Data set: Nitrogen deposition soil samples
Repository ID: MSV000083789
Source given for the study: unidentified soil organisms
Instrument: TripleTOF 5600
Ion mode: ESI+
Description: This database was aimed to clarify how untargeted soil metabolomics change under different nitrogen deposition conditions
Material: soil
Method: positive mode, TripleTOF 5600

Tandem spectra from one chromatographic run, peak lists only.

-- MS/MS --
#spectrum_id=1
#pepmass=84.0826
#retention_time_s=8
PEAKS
41.0427 = 17
41.0512 = 4
42.0364 = 100
43.0568 = 7
43.0636 = 12

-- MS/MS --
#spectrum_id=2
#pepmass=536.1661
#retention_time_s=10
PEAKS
73.0470 = 7
147.0660 = 20
221.0915 = 4
265.0273 = 9
281.0504 = 100
299.0640 = 17
326.9658 = 21
415.0294 = 22
503.1058 = 35
536.1657 = 6

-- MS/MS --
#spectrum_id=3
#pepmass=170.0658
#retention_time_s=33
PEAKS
66.0204 = 27
68.9835 = 100
69.9836 = 6
69.9870 = 7
70.9803 = 4
85.0328 = 6
86.9916 = 43
87.9719 = 3
110.0097 = 31
111.0085 = 19
111.0164 = 3
111.0288 = 7
128.9971 = 6
129.0188 = 8
129.0391 = 17
139.0354 = 6

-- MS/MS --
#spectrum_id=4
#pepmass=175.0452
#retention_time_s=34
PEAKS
68.9842 = 100
69.0181 = 9
84.9608 = 12
86.9937 = 59

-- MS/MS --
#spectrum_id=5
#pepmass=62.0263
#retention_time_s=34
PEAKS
40.9893 = 20
41.0015 = 5
42.0388 = 22
49.9887 = 100
50.9900 = 8

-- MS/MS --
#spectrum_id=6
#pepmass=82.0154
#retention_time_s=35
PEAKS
40.9887 = 33
42.0376 = 15
49.9888 = 100
77.9916 = 5
82.0127 = 9

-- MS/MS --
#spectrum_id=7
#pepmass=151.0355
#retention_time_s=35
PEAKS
66.0211 = 26
68.9835 = 100
86.9923 = 9
110.0095 = 32
114.9859 = 4

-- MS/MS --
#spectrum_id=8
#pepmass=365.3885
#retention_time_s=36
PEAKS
84.9582 = 4
84.9621 = 7
140.9154 = 40
170.9235 = 12
204.9264 = 9
214.9187 = 100
218.9126 = 5
344.8697 = 6

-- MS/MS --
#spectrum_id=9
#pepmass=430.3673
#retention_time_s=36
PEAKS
84.9611 = 15
140.9185 = 30
158.9268 = 10
170.9302 = 25
200.9315 = 5
214.9172 = 100
344.8579 = 4
344.8791 = 20

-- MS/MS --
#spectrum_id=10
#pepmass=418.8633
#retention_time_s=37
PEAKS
84.9579 = 5
90.9773 = 11
140.9129 = 8
140.9252 = 17
170.9280 = 25
186.9194 = 3
214.9214 = 100
220.9360 = 14
282.9088 = 42
288.9337 = 30
344.8763 = 44
350.8787 = 9

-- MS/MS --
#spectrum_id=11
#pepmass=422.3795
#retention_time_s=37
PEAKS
84.9571 = 13
140.9165 = 6
170.9312 = 16
214.9160 = 100

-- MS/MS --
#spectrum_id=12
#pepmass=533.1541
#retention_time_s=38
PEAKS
85.0287 = 6
97.0277 = 3
127.0371 = 3
158.9971 = 9
170.9963 = 4
182.0341 = 14
182.9956 = 3
191.0370 = 11
200.0420 = 5
201.0069 = 5
219.0190 = 6
243.0161 = 8
261.0287 = 13
263.0619 = 4
272.0653 = 19
279.0440 = 4
281.0697 = 40
321.0524 = 3
362.0969 = 100
381.0698 = 18
441.0956 = 8
533.1519 = 9

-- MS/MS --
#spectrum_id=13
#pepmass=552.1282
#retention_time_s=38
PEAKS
134.9842 = 5
149.9906 = 23
158.9953 = 5
164.9948 = 4
170.9998 = 5
180.0015 = 40
195.0049 = 4
200.0446 = 4
201.0098 = 16
210.0118 = 25
219.0182 = 5
231.0169 = 27
240.0236 = 45
249.0299 = 5
270.0338 = 31
291.0391 = 56
300.0443 = 22
321.0490 = 33
362.0875 = 8
381.0688 = 100
492.1074 = 6
552.1271 = 57

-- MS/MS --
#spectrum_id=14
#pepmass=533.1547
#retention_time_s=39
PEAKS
85.0287 = 12
127.0392 = 7
145.0508 = 6
158.9966 = 11
170.9967 = 7
182.0335 = 14
182.9941 = 4
191.0384 = 20
200.0448 = 11
201.0068 = 6
219.0179 = 13
231.0201 = 5
243.0167 = 7
261.0285 = 16
263.0568 = 5
272.0657 = 24
279.0376 = 5
281.0709 = 49
321.0499 = 6
362.0971 = 100
381.0704 = 34
441.0948 = 12

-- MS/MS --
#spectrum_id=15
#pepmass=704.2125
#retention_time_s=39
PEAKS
182.0321 = 4
191.0381 = 7
200.0413 = 4
272.0653 = 14
281.0707 = 23
362.0967 = 100
381.0707 = 9
441.0978 = 4
443.1191 = 4
533.1544 = 42
533.6565 = 11

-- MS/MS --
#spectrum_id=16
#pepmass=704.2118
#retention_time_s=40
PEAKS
182.0310 = 5
191.0379 = 6
272.0641 = 12
281.0701 = 32
362.0954 = 100
381.0692 = 8
441.0926 = 4
533.1531 = 43
533.6492 = 12

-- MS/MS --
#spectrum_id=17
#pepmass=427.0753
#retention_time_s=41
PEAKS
84.9598 = 6
85.0294 = 6
98.9760 = 40
110.9742 = 14
112.9942 = 5
124.9915 = 23
140.9864 = 26
143.0024 = 20
143.0169 = 9
152.9870 = 8
158.9966 = 57
170.9962 = 16
182.9959 = 81
201.0086 = 60
243.0181 = 100
261.0274 = 79
321.0505 = 41
321.0693 = 6
381.0594 = 6
381.0775 = 29
381.0984 = 16
427.0711 = 79

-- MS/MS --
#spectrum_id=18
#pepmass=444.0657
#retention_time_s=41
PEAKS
98.9756 = 40
110.9758 = 8
124.9925 = 5
140.9866 = 7
143.0018 = 8
152.9873 = 6
158.9954 = 47
170.9954 = 19
182.9970 = 37
201.0088 = 29
203.0224 = 3
219.0164 = 5
221.9867 = 3
231.0168 = 3
243.0185 = 35
261.0282 = 67
264.0068 = 4
282.0119 = 24
282.0367 = 3
321.0492 = 18
381.0695 = 23
444.0666 = 100

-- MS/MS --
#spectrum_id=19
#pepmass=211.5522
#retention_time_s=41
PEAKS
43.0200 = 4
45.0363 = 5
45.0472 = 3
56.9674 = 4
57.0330 = 5
68.9682 = 12
69.0324 = 5
71.9539 = 4
81.0327 = 5
85.0286 = 12
94.9839 = 4
97.0274 = 23
98.9751 = 100
110.9733 = 22
128.9847 = 4
158.9929 = 29
170.9947 = 5

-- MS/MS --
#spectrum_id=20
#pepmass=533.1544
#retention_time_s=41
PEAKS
85.0300 = 12
97.0280 = 5
127.0383 = 4
138.0514 = 4
143.0154 = 6
145.0483 = 4
152.0237 = 6
158.9984 = 11
170.9952 = 9
182.0339 = 15
191.0388 = 15
200.0435 = 11
201.0085 = 4
243.0269 = 6
261.0324 = 20
272.0654 = 28
281.0681 = 30
321.0410 = 7
362.0946 = 100
381.0680 = 15
441.0929 = 4
441.1367 = 5

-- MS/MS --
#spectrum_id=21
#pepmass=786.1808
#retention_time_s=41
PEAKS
243.0154 = 6
261.0263 = 10
282.0132 = 6
321.0482 = 7
365.1009 = 4
381.0706 = 10
444.0632 = 100
444.1169 = 3
723.1646 = 7
723.1906 = 7
786.1917 = 14

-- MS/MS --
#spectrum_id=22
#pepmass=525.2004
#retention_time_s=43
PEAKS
69.0334 = 18
69.0416 = 9
85.0270 = 35
97.0308 = 5
129.0554 = 6
145.0452 = 10
147.0595 = 20
158.9966 = 28
165.0780 = 46
183.0821 = 100
184.0009 = 30
244.0246 = 17
245.0516 = 17
325.1093 = 49
354.1012 = 21
365.0878 = 21
445.0667 = 52

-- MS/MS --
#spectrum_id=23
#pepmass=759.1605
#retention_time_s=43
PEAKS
85.0271 = 4
145.0501 = 12
158.9966 = 6
163.0634 = 8
243.0115 = 8
243.0261 = 4
261.0282 = 24
321.0542 = 19
381.0656 = 48
381.0840 = 17
417.0465 = 100
441.0645 = 8
441.0906 = 17
603.1377 = 14
723.1557 = 32
723.1816 = 94
723.2213 = 10
759.1680 = 27

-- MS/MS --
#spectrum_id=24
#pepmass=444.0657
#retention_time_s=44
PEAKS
98.9761 = 28
110.9751 = 4
124.9928 = 5
140.9867 = 7
143.0007 = 4
152.9805 = 2
158.9957 = 35
170.9986 = 14
182.9964 = 34
201.0068 = 20
219.0164 = 4
221.9938 = 3
231.0193 = 2
243.0187 = 48
261.0294 = 52
264.0072 = 7
279.0376 = 3
282.0132 = 24
321.0519 = 17
381.0709 = 21
381.1018 = 2
444.0660 = 100

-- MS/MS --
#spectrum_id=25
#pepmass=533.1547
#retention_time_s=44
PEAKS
85.0296 = 5
182.0352 = 8
191.0411 = 4
200.0451 = 12
200.0571 = 8
219.0224 = 8
220.0326 = 8
272.0651 = 15
273.1119 = 5
281.0720 = 34
362.0965 = 100
381.0746 = 7

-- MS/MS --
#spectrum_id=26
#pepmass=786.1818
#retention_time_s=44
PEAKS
261.0301 = 9
282.0159 = 5
321.0476 = 3
381.0709 = 11
441.0925 = 3
444.0661 = 100
723.1815 = 14
723.1969 = 7
786.1760 = 36

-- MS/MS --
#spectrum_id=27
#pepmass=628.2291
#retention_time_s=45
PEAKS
85.0277 = 8
115.0398 = 7
124.0635 = 7
127.0340 = 4
145.0499 = 26
163.0588 = 100
180.0817 = 12
269.0936 = 8
282.0382 = 12
283.0219 = 24
286.1128 = 61
325.1064 = 32
325.1271 = 17
360.1482 = 82

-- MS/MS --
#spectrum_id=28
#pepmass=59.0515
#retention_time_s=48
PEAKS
41.0459 = 4
42.0122 = 11
43.0211 = 100
53.0075 = 4
59.0521 = 8

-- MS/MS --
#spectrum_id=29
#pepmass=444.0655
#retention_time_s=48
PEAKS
98.9768 = 17
110.9754 = 5
124.9926 = 9
140.9825 = 3
158.9973 = 28
170.9986 = 24
182.9963 = 26
201.0049 = 15
243.0171 = 28
261.0292 = 31
282.0158 = 26
381.0711 = 33
444.0641 = 100

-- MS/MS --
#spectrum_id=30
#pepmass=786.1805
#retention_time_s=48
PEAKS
159.0028 = 3
243.0173 = 4
261.0280 = 6
282.0153 = 5
321.0515 = 12
381.0728 = 16
441.0968 = 6
444.0625 = 100
603.1484 = 6
723.1780 = 25
723.2297 = 5
